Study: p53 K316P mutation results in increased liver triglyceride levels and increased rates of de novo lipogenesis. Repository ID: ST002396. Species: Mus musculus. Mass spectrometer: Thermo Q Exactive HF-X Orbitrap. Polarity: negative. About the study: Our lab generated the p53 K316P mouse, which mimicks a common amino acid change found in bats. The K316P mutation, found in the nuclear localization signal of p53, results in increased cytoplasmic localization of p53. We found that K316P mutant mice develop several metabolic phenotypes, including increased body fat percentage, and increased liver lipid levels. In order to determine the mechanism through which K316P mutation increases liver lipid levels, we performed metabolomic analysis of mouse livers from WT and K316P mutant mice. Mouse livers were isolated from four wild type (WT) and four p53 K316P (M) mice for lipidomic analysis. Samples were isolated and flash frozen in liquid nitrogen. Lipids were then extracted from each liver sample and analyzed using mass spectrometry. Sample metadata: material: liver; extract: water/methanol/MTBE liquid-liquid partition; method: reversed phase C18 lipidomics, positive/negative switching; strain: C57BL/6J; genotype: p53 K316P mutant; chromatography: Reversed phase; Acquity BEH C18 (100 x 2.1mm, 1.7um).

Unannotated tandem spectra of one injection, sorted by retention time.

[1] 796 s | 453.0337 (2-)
mz[60.8358] = 11; mz[81.2385] = 5; mz[84.8088] = 4; mz[130.3220] = 4; mz[134.6245] = 5; mz[143.0104] = 22; mz[213.0139] = 47; mz[215.5630] = 30; mz[239.0104] = 8; mz[350.5977] = 4; mz[412.9971] = 6; mz[437.7184] = 5; mz[453.0347] = 100

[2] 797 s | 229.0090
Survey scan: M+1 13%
mz[229.0090] = 100

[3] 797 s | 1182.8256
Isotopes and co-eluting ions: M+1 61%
mz[97.9669] = 23; mz[143.1177] = 32; mz[209.1013] = 25; mz[302.2362] = 100; mz[325.3864] = 27; mz[342.1875] = 25; mz[709.6082] = 40

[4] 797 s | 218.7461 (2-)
mz[50.8153] = 18; mz[61.0030] = 39; mz[61.0059] = 27; mz[73.3206] = 22; mz[104.9713] = 26; mz[132.9899] = 27; mz[154.9919] = 26; mz[165.2442] = 22; mz[170.9868] = 49; mz[178.9922] = 57; mz[190.9917] = 21; mz[198.9813] = 100; mz[198.9992] = 68

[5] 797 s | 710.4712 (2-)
mz[152.9949] = 19; mz[253.2161] = 34; mz[272.9713] = 5; mz[279.2328] = 100; mz[328.3623] = 5; mz[388.4625] = 5; mz[415.2295] = 6; mz[421.5454] = 5; mz[515.2661] = 6; mz[637.2975] = 5; mz[681.3359] = 5

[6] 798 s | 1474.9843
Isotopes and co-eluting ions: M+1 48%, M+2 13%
mz[152.9950] = 41; mz[153.9985] = 1; mz[171.0056] = 1; mz[277.2175] = 1; mz[279.2330] = 100; mz[280.2364] = 25; mz[305.2486] = 17; mz[306.2520] = 5; mz[415.2256] = 17; mz[416.2295] = 5; mz[433.2368] = 6; mz[434.2397] = 2; mz[441.2431] = 2; mz[695.4658] = 3; mz[696.4700] = 2; mz[721.4822] = 3; mz[722.4838] = 2

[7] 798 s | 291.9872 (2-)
mz[57.3408] = 2; mz[61.0079] = 3; mz[74.1712] = 2; mz[80.2340] = 2; mz[89.0743] = 2; mz[89.6903] = 2; mz[130.2792] = 2; mz[155.4431] = 2; mz[175.8883] = 2; mz[195.1461] = 2; mz[228.0250] = 100; mz[291.9872] = 100; mz[302.2352] = 7

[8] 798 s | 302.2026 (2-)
mz[52.9406] = 54; mz[57.9414] = 47; mz[61.0056] = 61; mz[61.0088] = 100; mz[72.9423] = 53; mz[76.9252] = 58; mz[102.8914] = 51; mz[225.5387] = 59; mz[256.0300] = 61; mz[282.9795] = 83; mz[319.6036] = 57

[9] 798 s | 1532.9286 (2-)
mz[137.0494] = 41; mz[223.4519] = 34; mz[240.7155] = 38; mz[279.2337] = 79; mz[288.9184] = 100; mz[302.2426] = 91; mz[303.9325] = 31; mz[326.9349] = 54; mz[344.9433] = 74; mz[408.5092] = 35; mz[669.2925] = 38; mz[710.9232] = 54; mz[1426.0941] = 43

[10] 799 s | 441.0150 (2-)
mz[61.0086] = 9; mz[96.5540] = 5; mz[96.9590] = 13; mz[104.6080] = 4; mz[111.9033] = 5; mz[302.1899] = 17; mz[341.0038] = 4; mz[441.0175] = 100

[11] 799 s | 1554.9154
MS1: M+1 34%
mz[116.0817] = 8; mz[132.3011] = 9; mz[139.5418] = 7; mz[152.9953] = 19; mz[157.3940] = 8; mz[208.7280] = 8; mz[216.6630] = 27; mz[231.9051] = 7; mz[279.2334] = 100; mz[280.2367] = 16; mz[302.2282] = 10; mz[415.2266] = 11; mz[441.1857] = 9; mz[475.7709] = 10; mz[794.2903] = 9; mz[1064.6262] = 9; mz[1169.9897] = 9; mz[1301.7457] = 9

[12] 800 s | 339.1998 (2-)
mz[61.0060] = 3; mz[61.0092] = 2; mz[78.9802] = 2; mz[87.8969] = 2; mz[99.3453] = 2; mz[168.0713] = 2; mz[183.0115] = 11; mz[184.3489] = 2; mz[239.1738] = 2; mz[254.9884] = 2; mz[278.9861] = 3; mz[290.9856] = 3; mz[298.9914] = 2; mz[302.2370] = 6; mz[318.9824] = 5; mz[339.1998] = 100; mz[345.3277] = 2
